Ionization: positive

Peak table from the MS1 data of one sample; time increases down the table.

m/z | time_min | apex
186.967 | 12.84 | 4.1e1
337.278 | 12.84 | 3.3e1
113.015 | 12.85 | 3.0e1
101.070 | 12.85 | 2.1e1
111.520 | 12.86 | 5.2e1
154.967 | 12.86 | 3.2e1
145.956 | 12.86 | 2.4e1
138.975 | 12.86 | 1.8e1
101.506 | 12.86 | 1.3e1
158.965 | 12.87 | 4.6e1
142.990 | 12.88 | 2.0e1
386.297 | 12.90 | 1.1e1
337.273 | 12.90 | 3.4e1
473.343 | 12.90 | 2.3e1
140.953 | 12.90 | 1.9e1
284.915 | 12.90 | 1.2e1
186.980 | 12.91 | 4.1e1
243.879 | 12.91 | 2.6e1
430.322 | 12.92 | 1.7e1
140.995 | 12.93 | 3.1e1
101.074 | 12.95 | 1.7e1
117.963 | 12.95 | 1.5e1
115.965 | 12.97 | 4.1e1
117.957 | 12.98 | 1.8e1
125.967 | 12.99 | 1.5e1
186.973 | 13.00 | 4.9e1
385.295 | 13.00 | 3.7e1
429.315 | 13.02 | 2.7e1
473.351 | 13.04 | 1.4e1
141.956 | 13.06 | 3.7e1
531.261 | 13.06 | 1.7e1
223.988 | 13.06 | 3.5e1
114.072 | 13.06 | 1.2e1
341.267 | 13.07 | 3.3e1
128.950 | 13.08 | 2.2e1
100.011 | 13.08 | 2.0e1
101.072 | 13.08 | 1.9e1
117.961 | 13.08 | 1.6e1
429.323 | 13.09 | 1.6e1
140.955 | 13.09 | 1.4e1
101.505 | 13.09 | 1.3e1
144.988 | 13.09 | 1.2e1
140.994 | 13.11 | 4.8e1
141.960 | 13.12 | 5.0e1
241.886 | 13.13 | 2.7e1
102.507 | 13.13 | 1.3e1
144.980 | 13.13 | 1.2e1
110.016 | 13.14 | 3.4e1
154.965 | 13.15 | 2.8e1
112.517 | 13.17 | 3.9e1
142.991 | 13.17 | 1.9e1
125.971 | 13.17 | 1.4e1
158.963 | 13.20 | 4.0e1
113.967 | 13.20 | 3.1e1
138.975 | 13.20 | 2.0e1
101.009 | 13.20 | 1.6e1
128.948 | 13.22 | 1.6e1
338.274 | 13.22 | 1.4e1
108.958 | 13.22 | 1.1e1
140.997 | 13.23 | 4.2e1
113.964 | 13.23 | 3.1e1
245.880 | 13.23 | 1.6e1
337.274 | 13.24 | 4.3e1
154.962 | 13.24 | 2.0e1
113.015 | 13.25 | 3.2e1
142.991 | 13.26 | 2.8e1
101.505 | 13.27 | 2.2e1
141.989 | 13.28 | 3.2e1
141.960 | 13.28 | 5.0e1
165.985 | 13.28 | 2.6e1
487.375 | 13.30 | 1.5e1
140.995 | 13.32 | 4.7e1
141.982 | 13.32 | 4.6e1
115.968 | 13.32 | 3.2e1
284.908 | 13.33 | 1.1e1
154.967 | 13.34 | 3.3e1
125.971 | 13.34 | 2.0e1
182.963 | 13.34 | 6.1e1
115.964 | 13.37 | 3.6e1
337.274 | 13.39 | 3.2e1
117.956 | 13.39 | 1.3e1
108.963 | 13.39 | 1.2e1
165.987 | 13.40 | 2.6e1
128.955 | 13.41 | 1.4e1
156.990 | 13.41 | 1.2e1
243.886 | 13.44 | 3.4e1
223.990 | 13.44 | 3.9e1
241.884 | 13.44 | 2.8e1
145.957 | 13.45 | 3.2e1
186.976 | 13.46 | 4.7e1
125.970 | 13.46 | 2.0e1
137.968 | 13.47 | 1.5e1
137.961 | 13.48 | 1.7e1
112.518 | 13.50 | 3.4e1
113.961 | 13.50 | 2.6e1
101.506 | 13.50 | 1.6e1
312.263 | 13.51 | 2.1e1
506.251 | 13.51 | 1.2e1
417.238 | 13.52 | 1.5e1
100.011 | 13.53 | 2.2e1
448.256 | 13.53 | 1.5e1
101.009 | 13.53 | 1.4e1
113.965 | 13.54 | 2.6e1
291.894 | 13.54 | 1.2e1
466.258 | 13.55 | 1.2e1
270.091 | 13.55 | 1.8e1
245.877 | 13.55 | 1.5e1
182.961 | 13.56 | 5.5e1
465.260 | 13.57 | 5.9e1
142.991 | 13.57 | 2.1e1
110.018 | 13.58 | 2.6e1
144.990 | 13.58 | 1.1e1
312.261 | 13.59 | 3.5e1
154.965 | 13.59 | 2.1e1
114.074 | 13.59 | 1.1e1
243.884 | 13.60 | 3.5e1
241.886 | 13.61 | 3.3e1
117.957 | 13.61 | 1.4e1
115.966 | 13.61 | 3.5e1
146.972 | 13.61 | 1.1e1
112.518 | 13.62 | 3.6e1
100.013 | 13.62 | 2.2e1
125.975 | 13.62 | 1.9e1
156.989 | 13.62 | 1.1e1
140.997 | 13.63 | 4.5e1
270.098 | 13.63 | 2.2e1
256.913 | 13.63 | 1.6e1
178.993 | 13.63 | 1.4e1
223.986 | 13.64 | 5.0e1
539.195 | 13.64 | 3.1e1
483.262 | 13.64 | 2.0e1
101.071 | 13.65 | 3.3e1
186.980 | 13.65 | 3.3e1
158.963 | 13.65 | 3.0e1
110.016 | 13.65 | 2.6e1
137.964 | 13.65 | 1.4e1
465.264 | 13.66 | 5.0e1
505.252 | 13.67 | 7.2e1
184.987 | 13.68 | 7.1e1
113.015 | 13.68 | 3.8e1
112.515 | 13.68 | 3.7e1
117.962 | 13.69 | 1.9e1
312.259 | 13.70 | 2.9e1
142.987 | 13.70 | 2.7e1
302.982 | 13.70 | 1.9e1
100.009 | 13.72 | 2.1e1
182.963 | 13.72 | 5.8e1
141.985 | 13.73 | 4.8e1
113.962 | 13.73 | 2.2e1
110.018 | 13.74 | 2.7e1
466.263 | 13.74 | 1.2e1
399.303 | 13.75 | 1.6e1
505.254 | 13.76 | 5.9e1
243.885 | 13.77 | 3.9e1
138.973 | 13.77 | 2.2e1
578.570 | 13.77 | 1.1e1
538.532 | 13.78 | 1.1e1
101.508 | 13.79 | 1.5e1
182.966 | 13.80 | 6.5e1
284.912 | 13.80 | 1.9e1
156.987 | 13.81 | 1.5e1
186.979 | 13.83 | 3.9e1
165.987 | 13.83 | 2.5e1
465.267 | 13.85 | 4.5e1
452.410 | 13.85 | 1.6e1
751.498 | 13.85 | 1.4e1
385.286 | 13.85 | 1.1e1
443.333 | 13.86 | 1.6e1
505.249 | 13.88 | 5.9e1
241.885 | 13.88 | 2.5e1
125.967 | 13.88 | 1.3e1
115.967 | 13.88 | 3.7e1
508.490 | 13.88 | 1.4e1
243.884 | 13.89 | 4.1e1
113.017 | 13.90 | 3.2e1
447.243 | 13.90 | 2.9e1
101.508 | 13.90 | 1.6e1
113.962 | 13.91 | 1.8e1
537.186 | 13.91 | 1.4e1
564.545 | 13.92 | 1.5e1
566.566 | 13.92 | 1.2e1
140.997 | 13.93 | 4.8e1
113.966 | 13.93 | 2.1e1
531.370 | 13.93 | 1.3e1
100.958 | 13.93 | 1.0e1
454.437 | 13.94 | 1.6e1
524.518 | 13.94 | 1.2e1
243.891 | 13.94 | 4.3e1
256.908 | 13.94 | 1.8e1
290.619 | 13.94 | 1.2e1
592.583 | 13.95 | 1.2e1
140.996 | 13.96 | 5.1e1
539.190 | 13.96 | 3.4e1
137.961 | 13.97 | 1.6e1
302.980 | 13.97 | 1.3e1
438.394 | 13.98 | 1.8e1
186.975 | 13.99 | 3.7e1
165.986 | 13.99 | 2.6e1
142.989 | 13.99 | 2.6e1
596.597 | 13.99 | 1.3e1
447.251 | 14.00 | 3.3e1
100.015 | 14.00 | 1.8e1
195.991 | 14.00 | 1.2e1
505.246 | 14.01 | 6.9e1
270.096 | 14.01 | 1.9e1
144.981 | 14.01 | 1.8e1
113.967 | 14.01 | 1.5e1
143.960 | 14.02 | 7.0e1
448.247 | 14.02 | 1.3e1
552.542 | 14.03 | 1.5e1
158.962 | 14.04 | 2.5e1
183.967 | 14.04 | 1.4e1
634.618 | 14.04 | 1.1e1
594.596 | 14.05 | 1.3e1
100.011 | 14.05 | 2.3e1
137.967 | 14.05 | 2.1e1
165.987 | 14.05 | 1.9e1
355.279 | 14.06 | 2.0e1
452.414 | 14.06 | 1.8e1
101.510 | 14.06 | 1.3e1
575.418 | 14.06 | 1.2e1
115.965 | 14.07 | 3.1e1
531.382 | 14.07 | 2.1e1
117.957 | 14.07 | 1.7e1
622.622 | 14.07 | 1.4e1
562.533 | 14.07 | 1.2e1
140.948 | 14.07 | 1.1e1
550.533 | 14.08 | 1.4e1
468.451 | 14.09 | 1.6e1
464.420 | 14.09 | 1.1e1
534.505 | 14.10 | 1.1e1
158.964 | 14.10 | 1.8e1
313.909 | 14.10 | 1.1e1
518.462 | 14.10 | 1.1e1
566.565 | 14.11 | 1.8e1
256.913 | 14.12 | 1.4e1
541.194 | 14.12 | 1.3e1
466.431 | 14.13 | 2.3e1
223.989 | 14.14 | 5.2e1
539.198 | 14.14 | 1.7e1
100.954 | 14.14 | 1.2e1
125.971 | 14.15 | 1.1e1
443.333 | 14.16 | 2.5e1
117.959 | 14.16 | 1.4e1
592.580 | 14.16 | 1.2e1
452.414 | 14.16 | 2.2e1
531.386 | 14.16 | 2.0e1
490.436 | 14.16 | 1.7e1
178.987 | 14.16 | 1.3e1
504.449 | 14.16 | 1.3e1
140.995 | 14.17 | 4.9e1
114.010 | 14.17 | 1.1e1
608.609 | 14.18 | 1.3e1
165.988 | 14.19 | 2.4e1
522.487 | 14.19 | 1.3e1
101.007 | 14.19 | 1.2e1
154.968 | 14.21 | 2.1e1
594.593 | 14.21 | 1.9e1
113.969 | 14.21 | 1.7e1
644.612 | 14.21 | 1.4e1
610.619 | 14.21 | 1.2e1
707.475 | 14.21 | 1.1e1
156.983 | 14.21 | 1.1e1
492.458 | 14.21 | 2.3e1
534.501 | 14.21 | 1.6e1
554.566 | 14.21 | 1.3e1
422.365 | 14.21 | 1.1e1
115.966 | 14.22 | 3.7e1
186.980 | 14.23 | 4.1e1
620.618 | 14.23 | 1.6e1
658.640 | 14.23 | 1.2e1
561.515 | 14.23 | 1.1e1
576.554 | 14.24 | 1.7e1
590.568 | 14.24 | 1.4e1
487.369 | 14.25 | 3.0e1
137.965 | 14.26 | 1.6e1
566.570 | 14.27 | 2.4e1
492.448 | 14.27 | 2.3e1
426.405 | 14.27 | 1.4e1
464.421 | 14.28 | 2.3e1
468.448 | 14.28 | 1.9e1
574.522 | 14.28 | 1.5e1
520.486 | 14.28 | 1.5e1
444.338 | 14.28 | 1.3e1
512.507 | 14.30 | 1.4e1
101.010 | 14.30 | 1.2e1
480.443 | 14.31 | 2.1e1
313.909 | 14.31 | 1.4e1
592.561 | 14.32 | 1.7e1
530.470 | 14.32 | 1.2e1
596.613 | 14.32 | 1.6e1
590.561 | 14.33 | 2.4e1
532.480 | 14.33 | 2.2e1
606.600 | 14.33 | 2.1e1
492.437 | 14.33 | 2.0e1
518.471 | 14.33 | 1.6e1
646.615 | 14.33 | 1.6e1
113.961 | 14.33 | 1.5e1
576.544 | 14.33 | 1.5e1
284.907 | 14.34 | 2.7e1
490.439 | 14.34 | 1.2e1
141.981 | 14.35 | 6.0e1
125.972 | 14.35 | 1.2e1
456.457 | 14.35 | 1.1e1
536.506 | 14.36 | 2.4e1
564.534 | 14.36 | 2.0e1
505.256 | 14.36 | 1.5e1
186.979 | 14.37 | 4.0e1
154.965 | 14.37 | 2.0e1
464.433 | 14.37 | 1.5e1
650.647 | 14.37 | 1.3e1
476.427 | 14.37 | 1.1e1
101.071 | 14.38 | 3.6e1
487.365 | 14.38 | 2.9e1
101.505 | 14.38 | 1.4e1
140.996 | 14.39 | 5.5e1
443.336 | 14.39 | 3.7e1
399.306 | 14.39 | 2.7e1
165.988 | 14.39 | 2.2e1
594.595 | 14.39 | 1.9e1
490.430 | 14.39 | 1.7e1
464.414 | 14.39 | 1.7e1
223.988 | 14.40 | 5.0e1
624.635 | 14.40 | 1.1e1
113.015 | 14.41 | 3.8e1
145.955 | 14.41 | 3.8e1
494.464 | 14.41 | 3.3e1
552.549 | 14.41 | 2.5e1
480.461 | 14.41 | 2.2e1
470.464 | 14.41 | 1.6e1
580.574 | 14.42 | 2.0e1
634.625 | 14.42 | 1.8e1
182.962 | 14.43 | 6.8e1
605.576 | 14.43 | 1.3e1
593.571 | 14.43 | 1.2e1
578.562 | 14.44 | 2.3e1
442.441 | 14.44 | 1.3e1
100.013 | 14.45 | 2.4e1
590.556 | 14.45 | 2.4e1
506.475 | 14.45 | 2.3e1
592.582 | 14.45 | 2.3e1
518.469 | 14.45 | 2.0e1
480.448 | 14.46 | 2.4e1
601.544 | 14.46 | 1.1e1
490.439 | 14.47 | 1.9e1
592.569 | 14.48 | 1.8e1
504.443 | 14.48 | 1.7e1
440.429 | 14.48 | 1.5e1
632.607 | 14.48 | 1.3e1
690.675 | 14.48 | 1.0e1
538.527 | 14.49 | 3.1e1
138.977 | 14.49 | 2.4e1
604.568 | 14.49 | 2.2e1
493.451 | 14.49 | 1.7e1
596.630 | 14.49 | 1.4e1
101.073 | 14.49 | 3.3e1
548.516 | 14.49 | 3.1e1
142.993 | 14.49 | 2.4e1
100.959 | 14.50 | 1.4e1
311.253 | 14.51 | 2.3e1
539.546 | 14.51 | 1.1e1
186.983 | 14.52 | 3.5e1
245.888 | 14.52 | 2.0e1
646.632 | 14.52 | 1.6e1
224.987 | 14.52 | 1.4e1
487.341 | 14.52 | 1.4e1
482.465 | 14.53 | 3.4e1
580.574 | 14.53 | 2.5e1
443.329 | 14.53 | 2.4e1
284.911 | 14.53 | 2.3e1
525.536 | 14.53 | 1.3e1
578.557 | 14.54 | 2.9e1
520.492 | 14.54 | 2.7e1
466.436 | 14.54 | 2.5e1
594.600 | 14.54 | 3.0e1
110.019 | 14.54 | 1.9e1
512.525 | 14.54 | 1.5e1
113.962 | 14.54 | 1.3e1
355.276 | 14.55 | 2.1e1
619.593 | 14.55 | 2.0e1
145.954 | 14.56 | 2.7e1
664.654 | 14.56 | 1.9e1
117.964 | 14.56 | 1.5e1
450.411 | 14.56 | 1.1e1
492.449 | 14.57 | 2.8e1
454.435 | 14.57 | 2.1e1
497.488 | 14.57 | 1.7e1
154.965 | 14.57 | 1.7e1
470.470 | 14.57 | 1.6e1
101.069 | 14.58 | 3.0e1
616.581 | 14.58 | 2.4e1
137.963 | 14.58 | 1.7e1
158.961 | 14.58 | 1.6e1
506.254 | 14.58 | 1.5e1
140.997 | 14.59 | 5.1e1
506.469 | 14.59 | 3.0e1
518.479 | 14.59 | 2.5e1
245.876 | 14.59 | 2.4e1
539.190 | 14.59 | 1.8e1
579.563 | 14.59 | 1.5e1
